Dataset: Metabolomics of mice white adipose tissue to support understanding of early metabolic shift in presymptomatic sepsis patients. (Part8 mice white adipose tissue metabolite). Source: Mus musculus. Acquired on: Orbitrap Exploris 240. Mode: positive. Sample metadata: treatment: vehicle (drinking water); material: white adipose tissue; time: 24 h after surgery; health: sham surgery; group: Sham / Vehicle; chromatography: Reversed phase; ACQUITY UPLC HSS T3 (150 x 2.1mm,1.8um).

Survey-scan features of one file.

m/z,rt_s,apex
519.917,333,6.3e4
209.102,334,3.9e5
100.076,334,2.1e5
163.096,334,1.1e5
231.084,334,1.0e5
191.091,334,8.5e4
208.133,334,2.8e5
188.068,334,1.2e5
266.011,334,1.1e5
184.169,334,1.1e5
149.060,334,9.8e4
247.115,335,7.0e4
384.772,336,5.8e5
256.850,336,1.4e5
136.112,336,9.1e4
221.170,337,5.3e5
300.217,337,4.1e5
359.104,337,2.6e5
222.149,337,2.4e5
264.159,338,1.4e5
605.955,339,9.9e4
467.348,339,7.3e4
234.177,339,6.8e4
295.129,339,7.0e4
217.105,341,4.4e5
177.112,341,4.4e5
398.141,341,1.9e5
212.149,341,1.1e5
281.149,341,1.0e5
127.075,341,8.6e4
180.102,341,8.3e4
241.215,341,4.4e5
219.134,341,1.7e5
377.146,342,1.0e5
377.203,342,7.7e4
264.873,343,1.7e5
318.191,343,1.1e5
306.197,344,1.7e5
481.798,344,1.5e5
321.535,344,1.4e5
250.144,345,8.7e4
179.091,345,7.2e4
256.850,346,6.6e5
300.202,346,3.6e5
293.191,346,2.1e5
283.175,346,1.7e5
585.375,346,1.6e5
264.188,346,1.4e5
346.222,346,3.3e5
372.170,346,2.1e5
540.801,346,1.2e5
664.785,347,1.9e5
202.107,348,4.1e5
90.055,348,3.1e5
260.160,348,2.1e5
184.097,348,1.5e5
265.196,348,1.2e5
258.074,348,1.1e5
243.134,348,6.4e4
269.159,348,5.1e5
449.218,348,4.7e5
115.075,348,1.3e5
237.123,348,1.3e5
240.078,348,1.2e5
513.353,348,6.2e4
196.097,349,7.1e4
234.177,350,2.2e5
193.138,350,2.0e5
467.348,350,1.5e5
196.170,351,2.0e5
206.139,351,1.9e5
165.112,351,8.8e4
299.190,352,5.7e5
203.139,352,3.8e5
263.889,352,1.4e5
597.372,352,7.7e4
115.039,353,7.0e5
300.217,353,6.6e5
252.109,353,1.7e5
233.149,353,1.7e5
362.759,353,1.5e5
269.159,355,3.9e5
157.083,355,1.2e5
436.260,356,2.2e5
270.155,356,2.0e5
653.887,356,1.6e5
300.199,356,1.2e5
292.201,356,1.1e5
375.767,356,9.5e4
235.118,356,7.1e4
131.070,356,6.8e4
293.191,356,7.3e5
258.170,356,4.5e5
159.102,356,3.9e5
585.375,356,3.1e5
85.065,356,2.7e5
71.049,356,7.6e4
264.188,357,2.0e5
95.060,357,1.5e5
231.170,357,7.8e4
376.187,357,7.6e4
526.361,358,3.8e5
351.912,358,8.8e4
344.228,358,3.4e5
201.110,358,8.9e4
165.112,359,2.2e5
183.149,359,1.8e5
103.075,359,9.9e4
199.108,359,6.8e4
434.780,360,1.8e5
203.139,360,1.2e5
261.131,361,3.3e5
177.112,361,2.9e5
362.759,361,2.3e5
186.112,361,8.3e4
476.624,361,7.5e4
302.196,361,6.5e4
375.767,361,1.8e5
178.134,361,1.1e5
247.128,361,7.5e4
351.243,362,4.5e5
484.282,362,1.1e5
692.379,362,1.1e5
263.684,362,6.6e4
157.086,363,1.1e5
235.111,363,4.1e5
313.186,363,3.6e5
292.201,363,2.0e5
330.212,363,1.4e5
208.133,363,1.3e5
822.735,364,5.1e5
617.554,364,2.4e5
617.303,364,2.2e5
253.118,364,2.0e5
347.145,364,1.3e5
168.138,364,6.3e4
157.083,365,2.6e5
244.154,365,1.5e5
171.114,365,8.1e4
434.780,365,2.5e5
328.160,365,1.7e5
404.706,366,2.1e5
128.107,366,8.2e4
231.170,367,5.6e5
117.091,367,3.0e5
388.254,367,2.8e5
332.218,367,2.3e5
152.128,367,1.0e5
203.091,367,9.8e4
225.121,368,7.1e5
222.149,368,3.8e5
113.096,368,3.5e5
158.118,368,2.9e5
290.171,368,2.1e5
177.112,368,1.7e5
95.086,368,1.7e5
241.095,368,7.3e4
219.123,368,6.9e4
313.186,368,3.6e5
203.139,368,2.0e5
254.094,368,2.0e5
125.108,368,6.1e4
314.181,369,6.9e5
297.154,369,6.4e5
334.730,369,6.3e4
205.097,370,6.6e5
585.292,370,1.8e5
282.170,370,1.8e5
701.388,370,9.3e4
405.778,370,8.2e4
445.636,370,2.3e5
179.128,370,1.5e5
184.144,370,1.2e5
334.479,370,8.1e4
201.110,370,7.5e4
333.300,370,7.5e4
532.061,371,6.0e5
827.407,371,2.5e5
726.049,371,2.2e5
621.058,371,2.1e5
544.789,371,1.9e5
715.404,371,1.7e5
620.807,371,1.5e5
87.044,371,1.5e5
177.076,371,1.3e5
670.062,371,1.3e5
354.285,371,1.2e5
545.039,371,1.2e5
78.750,371,1.2e5
667.950,371,8.3e4
209.138,372,4.2e5
433.791,372,9.1e4
146.118,372,4.0e5
267.134,372,3.4e5
86.096,372,2.1e5
649.346,372,1.3e5
127.125,372,7.7e4
171.115,373,2.6e5
109.101,373,1.7e5
305.157,373,1.6e5
